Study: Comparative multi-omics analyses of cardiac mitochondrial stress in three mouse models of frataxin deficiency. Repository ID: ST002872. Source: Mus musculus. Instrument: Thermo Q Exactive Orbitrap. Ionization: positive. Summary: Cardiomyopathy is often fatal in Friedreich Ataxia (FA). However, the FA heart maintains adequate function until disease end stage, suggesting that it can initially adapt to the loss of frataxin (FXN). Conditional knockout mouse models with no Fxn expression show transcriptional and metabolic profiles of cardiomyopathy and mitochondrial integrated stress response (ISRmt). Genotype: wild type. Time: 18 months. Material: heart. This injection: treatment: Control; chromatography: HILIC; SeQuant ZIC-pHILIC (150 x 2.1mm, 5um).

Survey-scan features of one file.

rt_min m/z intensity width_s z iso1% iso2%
2.00 244.226 8.1e4 7 - - -
2.00 272.059 5.9e4 5 - - -
2.00 465.285 5.3e4 5 - - -
2.00 584.857 5.0e4 9 - - -
2.00 367.268 4.8e4 6 - - -
2.00 213.148 4.5e4 6 - - -
2.02 474.233 2.5e5 9 1 26 -
2.02 384.295 1.7e5 11 - - -
2.02 277.100 1.3e5 6 - - -
2.02 555.353 1.3e5 11 - - -
2.02 331.209 1.1e5 7 - - -
2.02 191.164 1.0e5 7 - - -
2.02 445.287 9.4e4 9 - - -
2.02 190.050 7.1e4 4 - - -
2.04 615.347 4.5e5 11 1 41 -
2.04 562.342 2.1e5 11 - - -
2.04 399.245 1.7e5 15 2 38 -
2.04 371.181 1.2e5 7 - - -
2.04 294.126 1.2e5 5 - - -
2.04 153.028 1.0e5 16 - - -
2.04 466.174 1.0e5 11 - - -
2.04 467.300 9.2e4 10 - - -
2.04 423.274 6.6e4 7 - - -
2.06 228.196 2.5e5 15 - - -
2.06 128.061 2.1e5 5 - - -
2.06 167.007 1.4e5 20 - - -
2.06 153.070 1.4e5 18 - - -
2.06 511.327 1.4e5 10 - - -
2.06 518.316 1.3e5 17 - - -
2.06 780.456 1.0e5 15 - - -
2.06 540.831 8.9e4 9 - - -
2.06 628.381 6.8e4 7 - - -
2.06 514.192 5.6e4 10 - - -
2.08 299.983 3.8e5 7 - - -
2.08 238.003 2.9e5 16 - - -
2.08 165.028 2.5e5 17 - - -
2.08 182.062 1.8e5 17 - - -
2.08 128.015 1.7e5 10 - - -
2.08 129.069 1.6e5 7 - - -
2.08 260.221 1.6e5 11 - - -
2.08 207.159 1.5e5 7 - - -
2.08 154.077 9.0e4 17 - - -
2.08 220.082 7.9e4 17 - - -
2.08 209.049 7.7e4 13 - - -
2.10 217.106 4.2e5 7 - - -
2.10 115.053 3.8e5 11 - - -
2.10 273.166 3.7e5 10 - - -
2.10 692.404 2.6e5 17 1 31 -
2.10 116.061 2.3e5 11 - - -
2.10 268.211 2.2e5 7 - - -
2.10 234.134 2.1e5 8 - - -
2.10 565.361 1.6e5 13 - - -
2.10 372.221 1.3e5 4 - - -
2.10 143.085 8.3e4 15 - - -
2.10 491.185 8.2e4 10 - - -
2.10 166.038 7.2e4 8 - - -
2.10 606.369 6.6e4 11 2 110 -
2.12 82.052 4.1e5 247 - - -
2.12 151.030 3.3e5 10 - - -
2.12 128.061 2.5e5 6 - - -
2.12 652.410 2.1e5 17 1 23 -
2.12 736.430 1.9e5 16 - - -
2.12 585.373 1.7e5 15 - - -
2.12 94.052 1.5e5 9 - - -
2.12 684.436 6.9e4 6 - - -
2.12 118.065 4.3e4 20 - - -
2.14 608.384 3.6e5 16 1 43 -
2.14 235.090 2.2e5 12 - - -
2.14 154.023 2.1e5 10 - - -
2.14 421.258 1.6e5 17 - - -
2.14 177.046 6.0e4 16 - - -
2.16 238.140 4.5e5 11 - - -
2.16 165.046 4.1e5 17 - - -
2.16 584.355 2.0e5 10 - - -
2.16 540.329 1.8e5 6 - - -
2.16 696.436 1.6e5 12 - - -
2.16 137.014 6.6e4 12 - - -
2.16 168.080 6.4e4 10 - - -
2.16 172.088 4.2e4 12 - - -
2.18 648.379 4.4e5 12 1 26 -
2.18 232.190 3.0e5 12 - - -
2.20 180.101 2.0e5 9 - - -
2.20 141.010 1.5e5 6 - - -
2.22 560.327 4.1e5 12 1 21 -
2.22 146.117 2.5e5 6 - - -
2.22 191.043 2.0e5 17 - - -
2.22 248.082 1.9e5 18 - - -
2.22 190.050 1.3e5 12 - - -
2.22 238.137 1.3e5 7 - - -
2.22 140.026 1.2e5 12 - - -
2.22 377.232 9.8e4 4 - - -
2.24 516.301 4.4e5 11 1 25 -
2.24 209.138 1.1e5 5 - - -
2.24 496.303 9.8e4 15 2 45 -
2.24 216.196 9.5e4 7 - - -
2.24 138.994 7.7e4 20 - - -
2.26 225.081 1.8e5 10 - - -
2.26 236.084 1.1e5 11 - - -
2.26 295.226 8.6e4 6 - - -
2.26 257.094 8.5e4 6 - - -
